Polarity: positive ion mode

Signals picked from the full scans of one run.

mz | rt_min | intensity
268.953 | 0.70 | 1.9e2
245.021 | 0.70 | 7.8e1
610.903 | 0.70 | 7.3e1
640.890 | 0.71 | 4.9e2
638.890 | 0.71 | 4.1e2
639.891 | 0.71 | 3.7e2
641.887 | 0.71 | 3.4e2
200.977 | 0.71 | 3.0e2
642.885 | 0.71 | 2.7e2
382.933 | 0.71 | 2.7e2
243.023 | 0.71 | 2.3e2
671.843 | 0.71 | 2.3e2
384.933 | 0.71 | 2.1e2
413.891 | 0.71 | 2.0e2
254.948 | 0.71 | 2.0e2
224.996 | 0.71 | 2.0e2
213.919 | 0.71 | 1.9e2
670.843 | 0.71 | 1.8e2
184.964 | 0.71 | 1.4e2
183.969 | 0.71 | 1.4e2
114.991 | 0.71 | 1.3e2
170.070 | 0.71 | 1.3e2
524.908 | 0.71 | 1.1e2
127.027 | 0.71 | 1.0e2
415.883 | 0.71 | 1.0e2
526.909 | 0.71 | 9.8e1
412.925 | 0.71 | 9.5e1
496.915 | 0.71 | 8.5e1
244.022 | 0.71 | 8.3e1
411.931 | 0.71 | 8.3e1
296.951 | 0.71 | 7.6e1
525.908 | 0.71 | 7.6e1
444.838 | 0.71 | 7.2e1
584.896 | 0.71 | 7.0e1
100.029 | 0.71 | 6.7e1
614.878 | 0.71 | 6.4e1
242.007 | 0.71 | 6.2e1
497.914 | 0.71 | 6.2e1
223.990 | 0.72 | 5.5e2
182.964 | 0.72 | 3.9e2
112.007 | 0.72 | 3.3e2
111.010 | 0.72 | 3.2e2
383.936 | 0.72 | 1.6e2
201.979 | 0.72 | 1.2e2
410.926 | 0.72 | 1.2e2
270.952 | 0.72 | 1.0e2
269.956 | 0.72 | 9.7e1
299.906 | 0.72 | 9.1e1
147.054 | 0.72 | 8.3e1
112.970 | 0.72 | 7.7e1
255.948 | 0.72 | 7.7e1
231.931 | 0.72 | 7.3e1
214.919 | 0.72 | 6.8e1
613.883 | 0.72 | 6.3e1
129.039 | 0.73 | 3.0e2
128.023 | 0.73 | 2.2e2
669.850 | 0.73 | 2.0e2
140.965 | 0.73 | 2.0e2
151.040 | 0.73 | 1.3e2
498.911 | 0.73 | 7.6e1
526.766 | 0.77 | 2.2e2
542.735 | 0.78 | 4.8e2
274.880 | 0.78 | 2.8e2
544.736 | 0.78 | 2.8e2
374.818 | 0.78 | 1.0e2
290.850 | 0.79 | 2.1e3
206.886 | 0.79 | 1.4e3
292.852 | 0.79 | 6.9e2
632.658 | 0.79 | 3.1e2
464.733 | 0.79 | 2.4e2
124.927 | 0.79 | 1.9e2
718.613 | 0.79 | 1.7e2
700.642 | 0.79 | 1.4e2
364.798 | 0.79 | 1.4e2
618.682 | 0.79 | 1.0e2
294.855 | 0.79 | 9.4e1
122.926 | 0.80 | 9.8e2
708.602 | 0.80 | 1.2e2
978.474 | 0.80 | 7.0e1
204.874 | 0.82 | 2.8e2
185.036 | 0.83 | 4.2e2
174.898 | 0.84 | 2.1e2
446.767 | 0.84 | 2.0e2
310.834 | 0.84 | 1.7e2
184.078 | 0.84 | 1.1e2
105.113 | 0.84 | 1.0e2
348.781 | 0.84 | 9.0e1
258.114 | 0.85 | 2.8e2
305.141 | 0.85 | 9.7e1
544.746 | 0.85 | 8.9e1
148.059 | 0.85 | 7.0e2
104.071 | 0.85 | 3.3e2
102.056 | 0.85 | 1.6e2
134.050 | 0.85 | 7.1e1
147.078 | 0.86 | 3.8e2
215.022 | 0.86 | 3.0e2
149.066 | 0.86 | 7.7e1
203.058 | 0.86 | 6.6e1
219.031 | 0.87 | 2.7e2
177.068 | 0.87 | 8.0e1
